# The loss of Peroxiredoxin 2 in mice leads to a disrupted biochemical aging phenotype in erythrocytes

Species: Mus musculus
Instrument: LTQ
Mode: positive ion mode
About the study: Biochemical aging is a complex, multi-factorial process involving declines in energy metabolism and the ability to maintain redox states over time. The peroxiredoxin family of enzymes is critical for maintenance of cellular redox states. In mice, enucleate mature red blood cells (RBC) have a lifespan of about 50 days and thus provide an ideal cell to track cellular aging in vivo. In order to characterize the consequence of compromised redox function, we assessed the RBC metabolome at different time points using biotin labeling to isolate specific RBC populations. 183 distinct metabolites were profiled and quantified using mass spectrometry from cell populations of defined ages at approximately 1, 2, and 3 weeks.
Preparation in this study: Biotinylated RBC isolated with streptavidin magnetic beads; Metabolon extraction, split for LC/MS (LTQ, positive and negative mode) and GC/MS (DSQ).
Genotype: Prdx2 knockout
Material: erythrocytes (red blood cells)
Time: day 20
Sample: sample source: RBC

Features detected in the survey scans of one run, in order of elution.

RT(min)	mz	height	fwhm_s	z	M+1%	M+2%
2.99	329.9	2.5e4	37	-	-	-
3.00	446.2	2.3e4	2	-	-	-
3.01	206.1	2.9e4	13	-	-	-
3.02	114.2	6.4e4	48	-	-	-
3.02	279.0	4.5e4	35	-	-	-
3.02	190.1	2.6e4	13	-	-	-
3.02	280.2	2.6e4	2	-	-	-
3.02	359.2	1.7e4	4	-	-	-
3.02	409.1	1.3e4	8	-	-	-
3.02	297.1	1.1e4	5	-	-	-
3.02	360.3	1.1e4	3	1	40	-
3.02	320.1	1.0e4	3	-	-	-
3.02	243.3	1.4e4	2	-	-	-
3.03	411.2	3.0e4	8	-	-	-
3.04	121.1	4.0e4	13	-	-	-
3.05	410.3	1.8e4	9	-	-	-
3.06	113.2	1.1e4	20	-	-	-
3.07	259.9	1.6e4	9	-	-	-
3.07	408.2	9.3e3	4	-	-	-
3.08	258.1	1.1e4	13	-	-	-
3.08	348.1	1.0e4	4	-	-	-
3.08	412.8	1.0e4	6	1	38	-
3.09	346.1	2.9e4	3	-	-	-
3.09	278.5	2.4e4	6	-	-	-
3.09	233.2	2.1e4	11	-	-	-
3.09	347.2	1.3e4	4	-	-	-
3.09	349.2	1.1e4	2	-	-	-
3.09	182.1	5.8e4	3	-	-	-
3.10	561.1	4.3e4	3	1	36	-
3.10	416.2	2.2e4	3	-	-	-
3.10	563.1	1.4e4	3	1	40	-
3.10	321.1	1.2e4	2	-	-	-
3.12	476.2	6.8e4	2	1	17	5
3.13	296.0	1.1e4	7	-	-	-
3.14	242.1	1.5e4	9	-	-	-
3.16	263.1	1.1e4	18	-	-	-
3.16	462.0	1.1e4	2	-	-	-
3.17	255.1	3.5e4	2	-	-	-
3.17	561.2	2.8e4	2	1	35	-
3.17	470.4	2.4e4	1	-	-	-
3.17	450.9	1.7e4	3	-	-	-
3.17	632.8	1.5e4	4	1	39	19
3.17	563.2	1.4e4	2	-	-	-
3.17	471.7	1.2e4	3	1	32	-
3.17	352.1	1.2e4	2	-	-	-
3.17	285.2	1.1e4	13	-	-	-
3.17	387.6	1.0e4	2	-	-	-
3.18	275.9	7.3e4	2	-	-	-
3.18	448.4	5.6e4	2	-	-	-
3.18	156.1	3.7e4	2	-	-	-
3.18	348.1	2.9e4	2	-	-	-
3.18	277.0	2.5e4	3	-	-	-
3.18	627.1	2.4e4	2	-	-	-
3.18	360.2	2.4e4	2	-	-	-
3.18	301.1	2.3e4	2	-	-	-
3.18	262.0	2.2e4	5	-	-	-
3.18	361.2	1.9e4	2	1	31	-
3.18	302.0	1.7e4	3	-	-	-
3.18	345.0	1.5e4	2	-	-	-
3.18	316.0	1.5e4	3	-	-	-
3.18	407.4	1.3e4	4	-	-	-
3.18	451.7	1.2e4	2	-	-	-
3.18	283.1	1.2e4	8	-	-	-
3.18	628.4	1.1e4	2	1	54	-
3.18	155.1	2.8e4	54	-	-	-
3.18	454.2	2.6e4	3	-	-	-
3.18	359.2	2.5e4	2	-	-	-
3.18	248.1	1.9e4	6	-	-	-
3.18	275.3	1.7e4	3	-	-	-
3.18	627.6	1.5e4	4	-	-	-
3.18	317.0	1.2e4	3	-	-	-
3.19	138.2	3.0e4	10	-	-	-
3.19	346.0	1.4e4	4	-	-	-
3.19	281.1	9.7e3	26	-	-	-
3.20	188.1	3.7e4	13	-	-	-
3.20	289.1	9.3e3	3	-	-	-
3.21	408.8	1.5e4	11	-	-	-
3.21	320.1	1.2e4	3	-	-	-
3.22	409.1	1.3e4	5	-	-	-
3.23	172.2	5.7e4	5	-	-	-
3.23	520.2	4.9e4	2	1	24	-
3.23	243.1	1.6e4	5	-	-	-
3.23	460.2	1.3e4	2	1	37	-
3.23	259.4	1.2e4	3	-	-	-
3.23	270.1	1.1e4	4	-	-	-
3.23	189.0	3.0e4	8	-	-	-
3.23	101.2	1.9e4	6	-	-	-
3.24	226.1	2.8e4	4	-	-	-
3.24	534.3	1.2e4	2	1	39	-
3.25	148.2	3.0e4	35	-	-	-
3.25	118.2	2.6e4	35	-	-	-
3.26	361.1	5.5e4	2	1	29	11
3.26	174.1	4.4e4	35	-	-	-
3.26	383.4	1.3e4	4	-	-	-
3.26	336.8	1.3e4	3	-	-	-
3.26	266.0	1.2e4	14	-	-	-
3.26	288.0	1.1e4	8	-	-	-
3.26	378.3	1.1e4	3	-	-	-
3.27	296.1	1.7e4	3	-	-	-
3.27	295.1	1.4e4	4	-	-	-
3.27	349.1	1.3e4	2	-	-	-
3.27	517.2	9.5e3	3	1	38	-
3.29	121.1	3.5e4	12	-	-	-
3.29	409.1	1.5e4	4	-	-	-
3.30	411.2	4.3e4	10	-	-	-
3.30	230.1	1.4e4	19	-	-	-
3.31	315.1	1.4e4	3	-	-	-
3.31	308.2	1.1e4	14	-	-	-
3.31	316.1	1.1e4	3	-	-	-
3.33	129.1	5.0e4	48	-	-	-
3.33	564.3	4.5e4	3	1	20	10
3.33	296.1	1.0e4	6	-	-	-
3.33	390.4	1.2e4	3	-	-	-
3.34	313.0	1.8e4	4	-	-	-
3.34	504.3	1.1e4	1	-	-	-
3.34	578.3	9.7e3	2	-	-	-
3.35	394.4	6.9e4	12	-	-	-
3.35	247.1	1.3e4	8	-	-	-
3.35	453.9	9.6e3	5	-	-	-
3.36	410.9	2.9e4	3	-	-	-
3.36	225.1	1.5e4	23	-	-	-
3.37	810.6	1.0e4	3	-	-	-
3.38	411.7	4.3e4	11	-	-	-
3.38	157.1	4.3e4	22	-	-	-
3.38	276.3	9.5e3	3	-	-	-
3.40	211.0	3.5e4	6	-	-	-
3.40	286.1	1.1e4	11	-	-	-
3.41	194.1	4.3e4	35	-	-	-
3.41	301.0	2.2e4	3	-	-	-
3.41	107.1	1.7e4	35	-	-	-
3.41	210.0	6.2e4	14	-	-	-
3.41	119.1	2.5e4	37	-	-	-
3.41	193.1	2.2e4	14	-	-	-
3.41	410.4	2.0e4	6	-	-	-
3.41	287.1	1.5e4	6	-	-	-
3.41	409.6	1.4e4	2	-	-	-
3.41	341.2	1.3e4	2	-	-	-
3.41	303.1	1.0e4	5	-	-	-
3.42	192.1	3.5e4	3	-	-	-
3.43	175.0	4.2e4	34	-	-	-
3.43	608.3	3.8e4	2	1	37	19
3.43	178.1	3.0e4	23	-	-	-
3.43	278.3	2.2e4	2	-	-	-
3.43	408.7	1.4e4	5	-	-	-
3.43	146.1	3.4e4	3	-	-	-
3.43	160.2	2.5e4	22	-	-	-
3.43	383.3	1.5e4	5	-	-	-
3.43	384.3	1.0e4	3	-	-	-
3.44	164.0	4.8e4	47	-	-	-
3.44	378.0	4.2e4	2	1	39	20
3.44	410.1	1.8e4	8	-	-	-
3.44	258.1	9.9e3	12	-	-	-
3.44	361.2	9.7e3	3	-	-	-
3.45	377.0	1.4e4	4	-	-	-
3.46	408.1	1.0e4	3	-	-	-
3.48	161.0	3.2e4	37	-	-	-
3.48	128.2	2.2e4	5	-	-	-
3.48	176.1	4.2e4	11	-	-	-
3.48	177.0	3.2e4	47	-	-	-
3.48	159.1	3.2e4	9	-	-	-
3.49	229.1	3.5e4	2	-	-	-
3.49	104.2	3.2e4	22	-	-	-
3.49	407.0	1.4e4	3	-	-	-
3.49	273.1	1.2e4	6	-	-	-
3.49	294.0	1.0e4	4	-	-	-
3.50	120.1	9.7e3	21	-	-	-
3.50	464.0	3.4e4	3	1	28	-
3.50	469.9	1.1e4	3	-	-	-
3.51	335.2	3.0e4	2	1	38	-
3.51	652.4	2.0e4	2	-	-	-
3.51	141.2	1.8e4	8	-	-	-
3.51	441.1	1.0e4	6	-	-	-
3.52	370.1	1.4e4	3	-	-	-
3.52	342.1	1.2e4	2	-	-	-
3.52	441.3	1.0e4	3	-	-	-
3.53	330.0	1.7e4	5	-	-	-
3.53	399.2	1.1e4	2	-	-	-
3.53	158.2	2.2e4	22	-	-	-
3.53	116.2	1.6e4	23	-	-	-
3.53	307.1	1.1e4	6	-	-	-
3.54	298.0	4.2e4	2	-	-	-
3.54	389.3	1.7e4	3	-	-	-
3.54	363.3	1.4e4	4	-	-	-
3.54	306.2	9.5e3	2	-	-	-
3.55	447.9	5.2e4	3	-	-	-
3.55	448.8	4.4e4	3	-	-	-
3.55	359.9	4.1e4	4	-	-	-
3.55	426.2	4.0e4	4	-	-	-
3.55	427.2	4.0e4	4	-	-	-
3.55	605.8	2.8e4	2	1	62	-
3.55	420.2	2.6e4	2	1	31	-
3.55	428.3	2.2e4	3	-	-	-
3.55	429.3	1.9e4	2	-	-	-
3.55	611.8	1.6e4	3	-	-	-
3.55	431.3	1.3e4	4	-	-	-
3.55	812.8	1.2e4	3	-	-	-
3.55	476.3	1.1e4	3	-	-	-
3.55	585.1	9.4e3	4	-	-	-
3.55	580.0	6.7e4	2	-	-	-
3.55	596.1	6.7e4	3	-	-	-
3.55	597.9	6.4e4	3	1	39	21
3.55	219.1	6.3e4	3	-	-	-
3.55	424.2	5.7e4	3	-	-	-
3.55	316.0	4.7e4	2	1	26	-
3.55	241.0	4.4e4	3	-	-	-
3.55	425.2	4.2e4	3	-	-	-
3.55	416.3	3.6e4	2	-	-	-
3.55	604.8	3.0e4	2	-	-	-
3.55	604.0	2.9e4	3	-	-	-
3.55	105.1	2.6e4	48	-	-	-
3.55	758.9	1.8e4	2	-	-	-
3.55	293.1	1.8e4	9	-	-	-
3.55	582.2	1.6e4	3	1	60	-
3.55	443.8	1.4e4	4	-	-	-
3.55	474.2	1.3e4	2	-	-	-
3.55	408.3	1.2e4	3	-	-	-
3.55	338.9	1.1e4	3	-	-	-
3.56	597.0	6.6e4	2	-	-	-
3.56	594.0	6.3e4	2	-	-	-
3.56	611.0	2.8e4	3	1	53	-
3.56	610.2	2.2e4	2	-	-	-
3.56	563.1	2.0e4	2	-	-	-
3.56	422.1	1.9e4	3	-	-	-
3.56	398.2	1.8e4	3	-	-	-
3.56	430.6	1.7e4	3	-	-	-
3.56	331.0	1.5e4	4	-	-	-
3.56	350.2	1.2e4	3	-	-	-
3.56	455.1	1.1e4	4	-	-	-
3.56	806.7	1.1e4	3	-	-	-
3.56	331.8	9.9e3	4	-	-	-
3.56	386.0	9.9e3	2	-	-	-
3.56	834.1	9.9e3	3	-	-	-
3.56	432.0	9.5e3	4	-	-	-
3.57	415.2	5.3e4	2	-	-	-
3.57	382.0	4.1e4	3	-	-	-
3.57	375.4	3.7e4	2	-	-	-
3.57	419.2	3.5e4	2	-	-	-
3.57	578.3	2.8e4	1	-	-	-
3.57	444.2	2.5e4	3	-	-	-
3.57	358.3	2.0e4	4	-	-	-
3.57	414.1	1.9e4	3	-	-	-
3.57	310.0	1.8e4	6	-	-	-
3.57	337.1	1.4e4	7	-	-	-
3.57	392.2	1.2e4	8	-	-	-
3.57	464.0	5.1e4	3	1	40	-
3.57	430.3	2.2e4	3	-	-	-
3.57	413.1	1.9e4	6	-	-	-
3.57	404.8	1.4e4	2	-	-	-
3.57	340.4	1.3e4	5	-	-	-
3.57	355.3	1.2e4	2	-	-	-
3.58	311.9	3.4e4	5	-	-	-
3.58	137.2	3.4e4	9	-	-	-
3.59	357.2	5.4e4	1	-	-	-
3.59	311.1	3.7e4	3	-	-	-
3.59	297.9	3.1e4	2	-	-	-
3.59	289.1	1.8e4	6	-	-	-
3.59	265.1	1.7e4	10	-	-	-
3.59	288.0	1.4e4	4	-	-	-
3.59	393.2	1.2e4	6	-	-	-
3.59	696.4	1.1e4	2	-	-	-
3.59	412.0	2.8e4	5	-	-	-
3.59	409.1	1.5e4	6	-	-	-
3.60	118.2	2.1e4	37	-	-	-
3.60	256.0	1.6e4	2	-	-	-
3.61	303.0	1.4e4	6	-	-	-
3.61	394.5	7.4e4	5	-	-	-
3.61	299.1	2.9e4	4	-	-	-
3.61	403.3	1.0e4	4	-	-	-
3.62	164.1	5.7e4	76	-	-	-
3.62	344.1	2.3e4	2	-	-	-
3.62	329.4	2.3e4	9	-	-	-
3.62	811.2	1.3e4	6	-	-	-
3.62	322.2	1.2e4	2	-	-	-
3.62	284.1	1.2e4	3	-	-	-
3.62	345.2	1.1e4	6	-	-	-
3.63	343.1	4.4e4	2	-	-	-
3.63	607.6	9.8e3	2	-	-	-
3.63	336.9	1.0e4	15	-	-	-
3.64	410.4	2.9e4	3	-	-	-
3.65	378.1	3.7e4	2	-	-	-
3.65	370.7	1.4e4	3	-	-	-
3.65	379.2	6.2e4	2	1	14	-
3.65	464.0	5.1e4	2	1	27	13
3.65	222.3	1.5e4	6	-	-	-
3.65	740.4	9.9e3	2	1	38	-
3.66	411.6	6.6e4	12	-	-	-
3.66	386.2	1.5e4	3	-	-	-
3.66	125.2	1.4e4	35	-	-	-
3.66	377.2	1.2e4	3	-	-	-
3.66	387.0	1.1e4	3	-	-	-
3.67	145.1	2.5e4	12	-	-	-
3.68	478.1	9.5e3	5	-	-	-
3.70	409.9	2.1e4	8	-	-	-
3.70	389.0	9.5e3	9	-	-	-
3.70	810.8	1.6e4	10	-	-	-
3.70	365.1	9.6e3	4	-	-	-
3.71	121.2	2.3e4	36	-	-	-
3.71	122.3	1.5e4	8	-	-	-
3.72	401.2	5.0e4	2	-	-	-
3.72	319.1	3.8e4	2	-	-	-
3.72	178.1	3.1e4	81	-	-	-
3.72	402.1	2.8e4	1	-	-	-
3.72	393.5	1.6e4	5	-	-	-
3.72	320.1	1.4e4	2	-	-	-
3.72	176.0	4.0e4	12	-	-	-
3.72	162.1	2.2e4	59	-	-	-
3.72	409.2	2.1e4	6	-	-	-
3.72	403.5	1.5e4	3	-	-	-
3.72	289.1	1.2e4	14	-	-	-
3.73	264.1	1.4e4	11	-	-	-
3.73	408.2	1.4e4	3	-	-	-
3.73	346.3	1.4e4	3	-	-	-
3.74	345.1	1.5e4	2	-	-	-
3.75	126.2	1.5e4	3	-	-	-
3.75	156.2	1.3e4	5	-	-	-
3.75	308.1	1.2e4	5	-	-	-
3.75	184.1	4.9e4	65	-	-	-
3.75	144.2	1.6e4	12	-	-	-
3.75	259.1	1.2e4	6	-	-	-
3.76	143.1	3.1e4	21	-	-	-
3.76	453.9	1.5e4	3	-	-	-
3.77	302.2	9.4e3	4	-	-	-
3.77	262.1	1.7e4	6	-	-	-
3.78	321.1	5.0e4	3	-	-	-
3.78	423.2	3.1e4	2	1	21	-
3.78	297.1	2.8e4	5	-	-	-
3.78	274.1	1.3e4	9	-	-	-
3.78	266.0	1.1e4	10	-	-	-
3.79	300.0	4.8e4	2	-	-	-
3.79	313.0	4.5e4	5	-	-	-
3.79	315.2	3.8e4	4	-	-	-
3.79	289.9	3.1e4	2	-	-	-
3.79	297.9	2.8e4	3	-	-	-
3.79	322.1	2.4e4	3	-	-	-
3.79	413.2	2.2e4	7	-	-	-
3.79	407.2	2.2e4	2	-	-	-
3.79	284.0	2.0e4	3	-	-	-
3.79	326.3	1.9e4	4	-	-	-
3.79	282.0	1.9e4	3	-	-	-
3.79	272.1	1.7e4	3	-	-	-
3.79	564.9	1.3e4	2	-	-	-
3.79	432.2	1.3e4	1	-	-	-
3.79	363.2	1.3e4	4	1	34	-
3.79	433.1	1.2e4	3	-	-	-
3.79	422.1	9.5e3	5	-	-	-
3.79	166.1	7.5e4	77	-	-	-
3.79	312.4	3.4e4	3	-	-	-
3.79	291.1	2.1e4	3	-	-	-
3.79	292.0	1.9e4	3	-	-	-
3.79	293.9	1.7e4	3	-	-	-
3.79	428.0	1.7e4	3	-	-	-
3.79	430.9	1.1e4	3	-	-	-
3.79	358.2	9.4e3	4	-	-	-
3.80	101.2	6.9e4	3	-	-	-
3.80	163.1	5.2e4	6	-	-	-
3.80	133.1	2.6e4	40	-	-	-
3.80	462.1	2.2e4	2	1	39	-
3.80	412.6	1.7e4	18	-	-	-
3.81	409.2	2.5e4	2	-	-	-
3.81	346.2	1.7e4	3	-	-	-
3.81	345.1	1.4e4	3	-	-	-
3.81	347.1	9.7e3	2	-	-	-
3.81	367.1	9.7e3	5	-	-	-
3.82	376.0	7.5e4	2	-	-	-
3.82	383.2	5.1e4	2	1	42	-
3.82	361.2	4.7e4	3	-	-	-
3.82	360.2	4.3e4	2	-	-	-
3.82	410.8	3.8e4	4	-	-	-
3.82	382.2	3.3e4	2	-	-	-
3.82	362.2	2.4e4	2	-	-	-
3.82	359.2	1.9e4	3	-	-	-
3.82	443.7	1.3e4	4	-	-	-
3.82	319.0	3.1e4	2	-	-	-
3.82	254.0	2.4e4	2	-	-	-
3.82	381.2	1.8e4	3	-	-	-
3.82	426.3	1.4e4	4	-	-	-
3.82	250.1	1.3e4	5	-	-	-
3.82	399.3	1.2e4	7	-	-	-
3.82	460.2	1.0e4	3	-	-	-
3.83	275.1	1.1e4	2	-	-	-
3.83	388.2	9.5e3	4	-	-	-
3.83	445.4	2.7e4	2	-	-	-
3.83	392.1	1.8e4	3	-	-	-
3.83	318.6	1.6e4	2	-	-	-
3.83	261.1	1.6e4	6	-	-	-
3.83	452.2	1.4e4	2	-	-	-
3.83	432.4	1.1e4	2	-	-	-
3.83	446.0	9.5e3	5	-	-	-
3.83	468.2	9.5e3	6	-	-	-
3.84	375.3	2.7e4	4	-	-	-
3.84	811.1	2.2e4	2	-	-	-
3.84	393.1	1.5e4	4	-	-	-
3.84	398.2	1.2e4	3	-	-	-
3.86	312.0	1.5e4	5	-	-	-
3.87	368.6	1.0e4	7	-	-	-
3.88	467.3	2.2e4	3	1	31	-
3.88	458.9	1.1e4	3	-	-	-
3.90	411.6	3.7e4	4	-	-	-
3.90	148.3	4.0e4	30	-	-	-
3.90	278.3	2.1e4	4	-	-	-
